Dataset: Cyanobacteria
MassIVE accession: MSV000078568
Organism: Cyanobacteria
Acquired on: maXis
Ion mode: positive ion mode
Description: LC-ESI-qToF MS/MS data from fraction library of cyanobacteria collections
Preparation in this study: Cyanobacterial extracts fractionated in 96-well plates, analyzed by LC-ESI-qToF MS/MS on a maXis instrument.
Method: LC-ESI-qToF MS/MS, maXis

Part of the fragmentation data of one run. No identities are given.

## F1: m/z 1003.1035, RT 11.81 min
158.958 8
226.950 51
227.953 6
228.953 8
252.883 9
318.995 7
362.930 18
364.221 6
401.296 6
430.910 19
494.566 100
495.567 43
496.567 13
497.574 7
498.904 8
499.502 8
500.352 8
522.573 6
525.818 7
566.892 10
690.810 6
702.857 16
721.768 7
738.833 7
749.535 8
770.851 8
865.764 7
1000.745 7

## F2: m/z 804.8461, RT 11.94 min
118.064 8
146.071 7
146.117 100
147.095 9
147.122 8
158.963 8
226.952 77
227.956 10
252.870 7
309.143 8
362.927 23
363.913 7
363.939 8
383.195 8
430.914 24
431.917 7
442.795 7
498.900 10
566.891 12
634.875 21
666.796 8
705.386 9
709.393 7
717.810 9
724.833 8
770.891 9
790.678 8
802.703 43

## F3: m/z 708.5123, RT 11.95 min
158.966 8
164.100 11
227.952 9
252.882 10
298.985 9
301.192 12
336.935 8
361.145 9
362.925 10
367.234 8
383.140 21
407.883 12
412.276 9
439.203 29
495.264 98
496.266 34
500.916 8
551.325 42
552.330 19
607.387 22
608.401 11
663.451 78
664.462 34
665.462 14
705.485 11
706.473 12
706.504 18
708.511 100

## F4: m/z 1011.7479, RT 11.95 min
158.967 15
163.112 8
226.948 27
268.961 9
313.170 9
342.260 11
348.276 9
355.277 9
362.931 10
384.282 10
387.241 8
430.916 12
508.544 25
530.550 8
531.526 12
551.394 9
569.643 11
685.418 8
686.428 11
702.884 12
736.548 14
743.746 9
755.493 15
799.819 9
860.842 9
906.855 11
1010.026 9
1011.742 100

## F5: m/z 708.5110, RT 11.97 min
158.963 3
174.935 3
226.949 3
259.998 2
383.143 4
384.131 3
404.913 5
430.925 3
432.916 4
433.338 2
439.205 11
495.264 41
496.265 15
497.270 3
551.326 21
552.323 11
553.330 5
606.400 3
607.387 15
608.405 4
663.450 78
664.455 28
665.459 4
698.239 3
705.475 5
705.804 4
706.490 3
708.510 100

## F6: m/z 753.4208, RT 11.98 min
94.061 7
158.965 7
213.099 5
226.954 11
264.266 4
277.175 4
447.910 7
566.883 5
685.433 100
685.664 5
686.435 39
686.566 4
687.437 11
688.436 4
693.342 5
695.345 7
709.377 45
710.380 26
711.285 4
711.375 55
712.379 25
713.383 13
714.387 5
749.519 4
750.410 5
750.493 6
751.514 6
753.420 12

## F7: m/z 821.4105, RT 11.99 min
120.988 6
155.129 9
156.137 7
157.096 10
158.962 8
160.109 6
161.109 23
162.129 5
163.123 8
226.954 10
362.924 6
405.935 5
430.906 5
430.963 6
447.897 5
488.323 6
535.378 6
574.393 5
583.896 7
651.866 6
682.696 5
685.111 5
685.354 5
685.431 100
685.607 9
686.434 58
687.438 26
817.651 5

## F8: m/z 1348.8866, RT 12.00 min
685.435 100
686.437 50
687.445 12
1348.885 9

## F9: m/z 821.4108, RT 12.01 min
116.104 6
155.134 4
158.940 5
160.071 4
161.109 15
162.112 7
162.130 6
163.122 6
207.956 5
226.952 13
292.942 6
430.912 5
434.891 5
488.825 4
491.703 4
564.469 6
614.481 4
634.855 5
655.119 5
677.606 4
685.432 100
685.532 4
686.437 35
687.435 28
688.446 5
698.257 4
748.542 5
818.639 5

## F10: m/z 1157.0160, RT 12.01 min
158.962 9
226.951 19
294.942 5
297.954 4
362.934 5
404.926 5
415.110 4
423.137 6
430.908 16
457.856 6
472.965 5
493.443 5
494.565 100
495.070 4
495.569 63
495.874 4
496.469 4
496.564 6
497.577 10
498.897 10
500.529 4
685.437 11
686.435 5
687.465 4
906.760 5
906.814 5
1154.817 8
1157.003 13

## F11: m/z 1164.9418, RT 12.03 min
158.964 5
226.951 28
228.953 6
299.091 6
362.928 17
430.914 7
495.565 5
498.899 7
498.966 5
499.905 4
502.529 5
503.538 4
508.582 10
567.882 5
592.842 4
685.432 100
685.549 5
686.436 44
687.223 7
687.448 17
688.439 5
693.514 4
701.404 4
707.484 5
726.453 5
828.760 4
1073.754 4
1164.933 11

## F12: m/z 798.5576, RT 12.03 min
110.081 7
121.087 14
135.011 9
136.022 8
136.111 100
137.104 28
138.094 9
140.138 10
226.948 37
227.968 11
320.862 21
362.930 9
388.847 8
400.898 8
430.914 17
451.117 7
466.313 10
498.901 10
663.440 8
668.594 10
671.438 7
685.431 48
686.435 21
686.509 8
687.443 10
726.649 7
727.481 7
796.695 7

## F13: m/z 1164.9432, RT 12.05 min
226.948 20
294.928 5
362.925 7
420.902 5
430.909 11
496.565 5
498.894 11
499.910 5
502.497 7
505.247 4
506.482 5
508.543 4
551.339 4
589.470 5
625.348 4
685.316 4
685.434 100
686.433 37
687.442 11
688.450 5
727.461 6
770.813 5
770.863 9
857.838 5
955.414 5
1121.620 5
1142.883 5
1164.933 29

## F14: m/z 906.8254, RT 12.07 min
226.952 100
227.959 20
242.103 10
244.269 9
362.927 35
363.928 13
415.298 11
430.915 36
473.230 12
487.240 10
492.257 15
494.563 14
498.897 14
547.268 18
548.262 20
566.896 17
575.264 40
576.263 22
634.878 20
635.028 10
661.295 41
662.304 13
685.436 9
702.865 20
770.845 25
886.551 10
903.553 23
904.556 24

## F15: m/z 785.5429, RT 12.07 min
107.076 10
118.123 22
122.097 100
123.093 23
124.088 18
124.111 9
126.128 10
158.963 16
176.940 10
226.952 27
242.921 15
243.944 11
266.269 9
299.899 9
325.218 9
362.932 12
371.144 10
378.910 9
446.717 10
447.916 10
498.840 11
510.780 9
515.889 10
583.875 11
611.280 10
685.437 35
686.436 28
701.434 12

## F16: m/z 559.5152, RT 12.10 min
158.962 16
216.922 10
226.949 20
287.903 9
289.181 12
291.983 10
330.841 9
351.205 9
352.919 11
362.926 14
381.814 7
440.124 8
460.941 8
489.500 9
500.344 8
502.875 8
523.857 10
526.814 12
541.348 9
555.841 9
556.371 8
556.526 14
556.582 10
557.453 11
559.517 100

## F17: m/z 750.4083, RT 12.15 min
158.971 14
184.887 9
200.947 9
226.950 30
362.928 23
430.917 12
466.485 8
495.572 8
496.578 8
498.914 8
556.829 11
655.323 10
685.432 26
686.438 24
687.464 13
693.395 9
694.352 16
709.011 9
709.375 100
710.382 45
711.375 63
712.382 25
713.383 15
727.208 8
746.842 16
747.458 8
747.852 28
748.828 8

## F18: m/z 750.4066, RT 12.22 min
146.119 9
148.120 6
158.965 9
172.107 7
226.952 19
294.945 7
354.887 7
395.890 8
423.248 7
474.941 7
476.999 9
491.223 7
541.402 8
583.879 8
685.432 43
686.435 9
687.429 12
693.347 9
702.847 7
709.374 100
710.382 31
711.380 34
712.374 26
713.382 8
727.449 7
746.852 16
747.563 7
747.844 17

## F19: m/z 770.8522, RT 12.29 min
63.995 9
111.092 7
156.986 7
158.962 41
159.961 12
176.971 7
219.221 7
226.950 100
226.989 15
362.923 40
430.909 34
431.943 8
473.085 7
475.369 7
494.557 6
498.897 50
518.448 6
566.885 22
587.494 9
634.871 15
635.884 8
673.621 7
685.190 7
685.430 10
702.861 14
723.578 8
738.635 7
770.847 11

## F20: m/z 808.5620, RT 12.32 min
146.118 100
147.119 12
226.953 31
235.127 5
242.924 5
352.892 5
362.922 6
383.885 5
413.276 5
430.915 8
431.909 5
468.875 5
498.917 7
508.541 5
523.624 5
557.502 6
569.459 5
623.305 5
634.864 5
649.477 6
659.155 5
737.513 5
741.740 6
788.742 5
804.350 5
804.709 6
805.610 6
806.115 5

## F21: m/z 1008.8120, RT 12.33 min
158.965 25
226.949 100
287.210 23
294.938 84
362.929 33
401.258 28
430.913 80
431.920 26
446.884 26
466.540 30
527.411 25
566.886 57
634.909 23
652.890 22
660.955 32
702.849 34
757.554 22
771.847 26
838.834 28
872.827 23
883.674 25
923.765 23
940.793 30
946.674 23
955.445 28
983.255 26
985.722 24
1006.623 30

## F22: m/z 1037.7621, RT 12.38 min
147.112 3
158.961 4
226.953 14
294.956 5
305.174 3
362.925 13
366.907 3
430.913 9
495.580 3
498.898 6
566.891 4
624.832 5
634.875 4
686.439 4
702.866 8
759.535 10
760.541 4
770.855 12
781.517 5
838.850 6
898.749 4
906.835 9
929.037 3
974.817 7
1020.335 4
1023.726 4
1035.989 4
1037.762 100

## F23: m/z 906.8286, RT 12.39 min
158.965 24
226.951 100
227.946 6
249.155 7
294.937 10
294.977 13
329.261 8
362.926 28
362.987 9
430.913 39
477.257 7
493.516 6
494.560 11
498.899 18
566.891 14
575.263 8
634.881 17
635.874 8
636.867 7
661.288 8
702.866 31
706.863 6
770.853 7
776.694 6
838.845 15
839.813 8
843.364 7
903.563 14

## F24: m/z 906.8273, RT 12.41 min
158.965 21
226.950 100
227.952 9
228.956 11
249.146 6
294.938 13
326.921 8
362.927 42
366.911 6
430.907 7
460.232 9
498.899 15
520.251 7
522.592 7
566.893 15
568.871 7
601.307 7
614.512 7
634.878 31
702.879 30
705.424 7
770.845 36
771.020 7
772.879 13
775.552 6
903.552 6
903.765 6
906.831 6

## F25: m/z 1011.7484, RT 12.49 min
226.950 55
243.949 8
355.282 8
364.008 9
430.909 11
447.901 9
498.890 17
499.898 8
522.607 17
523.607 14
542.737 9
556.864 10
567.908 8
575.498 8
607.353 8
634.869 15
702.862 10
729.482 8
733.530 11
755.514 14
757.542 11
770.858 10
828.746 15
872.822 9
982.889 9
985.724 13
1009.897 10
1011.747 100

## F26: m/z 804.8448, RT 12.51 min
135.007 9
144.134 11
146.118 39
158.968 20
184.884 9
226.951 100
235.209 8
280.214 8
294.938 21
298.972 9
316.207 10
317.011 9
326.874 8
354.902 10
362.919 22
430.913 24
498.896 17
553.449 10
566.888 16
634.878 15
666.820 9
716.845 9
749.534 9
758.409 10
770.831 20
801.704 9
802.703 30
802.813 9
